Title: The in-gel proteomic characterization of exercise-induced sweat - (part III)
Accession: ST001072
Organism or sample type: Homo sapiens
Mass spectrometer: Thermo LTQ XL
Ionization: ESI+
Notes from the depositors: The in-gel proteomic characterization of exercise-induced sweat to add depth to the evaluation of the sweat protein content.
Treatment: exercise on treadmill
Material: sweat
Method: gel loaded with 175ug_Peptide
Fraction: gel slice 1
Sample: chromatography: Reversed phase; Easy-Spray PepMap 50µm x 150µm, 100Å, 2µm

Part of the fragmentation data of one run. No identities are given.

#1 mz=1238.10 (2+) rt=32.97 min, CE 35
strong (>30%): 1181.54 1219.52 1220.27 1367.75 1567.91
medium (5-30%): 692.48 1107.53 1205.90 1368.80 1569.02

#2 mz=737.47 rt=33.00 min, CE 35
strong (>30%): 595.47 694.44 718.91 719.85
medium (5-30%): 369.13 623.03 666.41 677.59 716.92 718.16

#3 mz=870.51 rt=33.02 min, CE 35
strong (>30%): 833.90 850.11 851.83 852.68
medium (5-30%): 756.03 823.51 825.79 826.57 839.45 842.62

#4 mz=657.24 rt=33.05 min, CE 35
strong (>30%): 638.98
medium (5-30%): 543.19 562.88 563.88 613.19 621.06 636.86 637.95 640.21 647.49

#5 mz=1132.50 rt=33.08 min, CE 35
strong (>30%): 1102.52 1113.83 1114.66 1115.56
medium (5-30%): 817.15 958.43 1084.48 1089.64 1096.51 1097.54

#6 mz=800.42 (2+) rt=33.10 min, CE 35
strong (>30%): 658.38 755.90 763.69 773.46 781.61 782.53 783.47 1015.56 1244.62 1357.70

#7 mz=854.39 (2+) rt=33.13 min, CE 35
strong (>30%): 697.34 836.64 1045.48 1132.59
medium (5-30%): 558.32 610.37 783.11 835.79 837.44 958.55

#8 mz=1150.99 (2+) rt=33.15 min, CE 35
strong (>30%): 1132.39
medium (5-30%): 911.86 980.05 1104.66 1107.22 1115.26 1123.67 1133.54 1382.58 1510.57

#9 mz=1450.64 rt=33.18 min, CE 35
strong (>30%): 1420.43 1432.69 1433.55
medium (5-30%): 1336.37 1402.51 1414.97 1415.77 1416.68 1424.98 1431.82

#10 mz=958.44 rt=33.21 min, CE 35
strong (>30%): 939.60 940.44 941.51
medium (5-30%): 844.01 913.53 914.63 921.86 930.84 936.37 942.62

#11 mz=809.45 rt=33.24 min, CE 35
strong (>30%): 369.30 595.40 694.73 737.58 791.13 792.24
medium (5-30%): 441.26 710.45 711.52 781.51

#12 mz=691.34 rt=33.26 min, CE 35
strong (>30%): 648.31 673.44 674.37
medium (5-30%): 582.35 600.48 630.39 631.47 632.42 672.62
weak (<5%): 620.46

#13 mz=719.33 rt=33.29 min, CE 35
strong (>30%): 691.38
medium (5-30%): 648.34 673.31 689.38 701.42 702.43
weak (<5%): 610.42 661.44 674.41 700.67

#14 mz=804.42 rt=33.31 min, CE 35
strong (>30%): 719.37 787.48
medium (5-30%): 674.36 691.44 695.44 702.47 713.45 745.41 785.64 786.56

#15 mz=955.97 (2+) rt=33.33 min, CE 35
strong (>30%): 1175.59 1667.76 1668.80
medium (5-30%): 694.63 703.34 834.67 901.85 1060.60 1176.65 1568.74

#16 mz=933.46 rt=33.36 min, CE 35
strong (>30%): 824.49 832.42 915.60 916.49
medium (5-30%): 787.48 804.46 815.54 842.50 874.46 914.68

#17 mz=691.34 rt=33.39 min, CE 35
strong (>30%): 648.34 673.55 674.41
medium (5-30%): 582.38 600.40 620.31 630.43 631.36 632.36 672.83

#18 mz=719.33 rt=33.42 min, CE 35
strong (>30%): 691.40
medium (5-30%): 610.38 648.35 673.45 689.40 700.85 701.48 702.39
weak (<5%): 661.43 674.40

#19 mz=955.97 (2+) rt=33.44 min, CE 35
strong (>30%): 1175.57 1667.71 1668.79
medium (5-30%): 694.63 776.09 834.67 901.77 1060.51 1176.57 1568.76

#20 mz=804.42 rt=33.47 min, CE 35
strong (>30%): 719.31 787.49
medium (5-30%): 674.41 691.33 695.48 702.33 713.45 745.47 785.75 786.51

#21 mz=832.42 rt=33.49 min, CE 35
strong (>30%): 804.48
medium (5-30%): 719.37 813.48 814.43 815.41
weak (<5%): 718.38 723.56 786.44 787.43 796.04

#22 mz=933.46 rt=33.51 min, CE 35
strong (>30%): 824.52 832.43 915.64 916.52
medium (5-30%): 787.49 804.43 815.55 842.60 874.49 914.80

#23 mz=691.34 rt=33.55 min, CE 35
strong (>30%): 648.33 673.54 674.40
medium (5-30%): 582.41 600.35 630.47 631.39 632.30 647.69 672.80

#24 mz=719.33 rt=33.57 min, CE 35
strong (>30%): 691.38
medium (5-30%): 610.42 648.35 673.40 689.29 700.73 701.45 702.48
weak (<5%): 661.34 674.41

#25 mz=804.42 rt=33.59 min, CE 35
strong (>30%): 695.46 719.34 786.24 787.44
medium (5-30%): 674.47 691.35 702.33 713.36 718.73 745.53

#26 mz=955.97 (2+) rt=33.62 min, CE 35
strong (>30%): 1175.53 1667.86 1668.86
medium (5-30%): 694.35 776.15 901.55 937.54 1060.45 1304.67 1667.24

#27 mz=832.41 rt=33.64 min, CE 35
strong (>30%): 804.48
medium (5-30%): 719.38 813.80 814.60 815.53
weak (<5%): 718.13 722.69 723.61 786.50 787.59

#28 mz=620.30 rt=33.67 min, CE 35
strong (>30%): 601.76 602.49 603.37
medium (5-30%): 511.28 536.28 576.10 584.08 585.34
weak (<5%): 561.37 573.88

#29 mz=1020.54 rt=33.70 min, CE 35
strong (>30%): 670.24 820.53 852.42
medium (5-30%): 389.20 488.30 571.18 688.46 739.29 870.36 1002.50

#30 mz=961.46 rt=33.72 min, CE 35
strong (>30%): 804.35 832.36 933.58 943.54 944.50
medium (5-30%): 719.37 852.46 916.54 932.96 942.75

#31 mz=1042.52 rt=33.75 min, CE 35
strong (>30%): 1025.53
medium (5-30%): 882.39 1023.51 1024.32
weak (<5%): 910.42 927.60 928.55 953.63 1007.76 1012.46

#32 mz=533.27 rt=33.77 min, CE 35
strong (>30%): 515.15 516.26
medium (5-30%): 414.36 424.27 438.95 442.28 474.30 497.07 514.17 523.90

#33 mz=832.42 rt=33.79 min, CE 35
strong (>30%): 804.45
medium (5-30%): 719.48 786.22 787.42 795.93 813.72 814.54 815.43
weak (<5%): 718.13 723.62

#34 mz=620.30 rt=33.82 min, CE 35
strong (>30%): 602.25 603.37
medium (5-30%): 511.27 529.31 576.22 584.02 585.32 601.25
weak (<5%): 561.23 599.96

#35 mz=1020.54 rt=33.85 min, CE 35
strong (>30%): 670.38 820.49 852.46 1002.54
medium (5-30%): 688.25 739.27 803.48 870.44 1001.71 1003.67

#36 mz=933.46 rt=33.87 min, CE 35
strong (>30%): 824.50 915.22 916.48
medium (5-30%): 787.46 804.37 815.46 832.53 897.12 911.10 915.87

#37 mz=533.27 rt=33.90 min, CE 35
strong (>30%): 515.14 516.33
medium (5-30%): 414.21 424.32 439.04 442.32 474.19 489.35 514.26 524.73

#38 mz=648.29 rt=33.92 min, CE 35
strong (>30%): 620.40 630.28
medium (5-30%): 602.35 604.33 612.16 613.24 618.32 619.78 629.30 631.35

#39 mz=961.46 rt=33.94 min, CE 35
strong (>30%): 804.52 832.53 933.50 943.50 944.43
medium (5-30%): 719.44 815.50 852.43 916.59 942.73

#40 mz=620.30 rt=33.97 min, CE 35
strong (>30%): 601.62 602.29 603.21
medium (5-30%): 511.37 529.32 575.17 577.18 584.00 585.34 600.02

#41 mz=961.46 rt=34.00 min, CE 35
strong (>30%): 804.61 832.42 933.49 942.79 943.53 944.52
medium (5-30%): 719.40 852.37 870.56 916.47

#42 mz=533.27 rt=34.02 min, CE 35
strong (>30%): 515.13 516.25
medium (5-30%): 414.21 424.28 439.02 442.23 474.33 488.77 496.96 514.23

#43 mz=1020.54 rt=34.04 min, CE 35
strong (>30%): 670.43 820.39 852.48 1001.79 1002.65
medium (5-30%): 488.24 688.38 757.58 870.49 1003.57

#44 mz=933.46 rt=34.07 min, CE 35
strong (>30%): 824.49 915.39 916.46
medium (5-30%): 787.50 804.36 832.61 842.47 896.64 911.37 914.58

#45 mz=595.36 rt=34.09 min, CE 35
strong (>30%): 466.30 567.40 577.08
medium (5-30%): 369.27 480.88 551.00 559.04 574.98 576.28 578.19

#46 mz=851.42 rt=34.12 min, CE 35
strong (>30%): 736.65 832.80 833.71
medium (5-30%): 491.10 589.94 806.39 814.73 815.50 832.07 834.61

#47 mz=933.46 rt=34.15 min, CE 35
strong (>30%): 824.48 832.42 914.77 915.62 916.55
medium (5-30%): 787.34 804.62 842.52 898.28 910.95

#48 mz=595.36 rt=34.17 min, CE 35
strong (>30%): 369.31 466.31 567.42 576.98 578.00
medium (5-30%): 500.85 550.98 558.89 574.88 576.17

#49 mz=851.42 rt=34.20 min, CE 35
strong (>30%): 736.79 832.42 833.19 834.32
medium (5-30%): 804.86 806.47 814.93 823.64 828.68 830.83

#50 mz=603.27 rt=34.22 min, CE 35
strong (>30%): 237.21 584.84 585.61
medium (5-30%): 488.71 508.93 512.40 558.90 566.99 582.84 583.98

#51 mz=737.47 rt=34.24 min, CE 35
strong (>30%): 595.36 694.47 719.10
medium (5-30%): 622.90 643.07 701.03 702.14 717.14 720.14 720.76

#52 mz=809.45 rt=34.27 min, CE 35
strong (>30%): 595.26 694.70 711.60 737.59 791.03 791.84
medium (5-30%): 369.36 441.06 580.29 792.48

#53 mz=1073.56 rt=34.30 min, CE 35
strong (>30%): 530.35 645.49 1054.76 1055.66 1056.58
medium (5-30%): 513.36 1008.59 1029.72 1042.32 1043.53

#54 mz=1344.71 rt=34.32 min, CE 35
strong (>30%): 530.40 645.29 1326.05 1326.72 1327.72
medium (5-30%): 513.30 1282.14 1300.74 1308.54 1309.71

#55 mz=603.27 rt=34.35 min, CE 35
strong (>30%): 237.15 584.34 585.18
medium (5-30%): 508.90 511.27 558.50 559.29 566.94 582.91 586.18

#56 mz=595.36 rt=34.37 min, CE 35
strong (>30%): 567.40 577.03 578.09
medium (5-30%): 369.37 466.33 548.93 550.99 558.99 574.97 576.14

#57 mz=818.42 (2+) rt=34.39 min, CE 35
strong (>30%): 703.91 781.66 799.71 800.61 960.56
medium (5-30%): 733.34 760.65 798.23 801.51 1073.67

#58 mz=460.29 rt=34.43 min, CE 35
strong (>30%): 442.36 443.29
medium (5-30%): 175.07 267.95 271.24 381.20 416.21 417.00 425.21 441.74

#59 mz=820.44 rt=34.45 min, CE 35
strong (>30%): 776.62 801.79 802.63 803.50
medium (5-30%): 343.25 705.75 729.43 773.71 775.84 784.14

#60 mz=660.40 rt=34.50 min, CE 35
strong (>30%): 616.44 641.65 642.62
medium (5-30%): 443.38 565.93 566.89 614.07 624.00 639.94 643.55
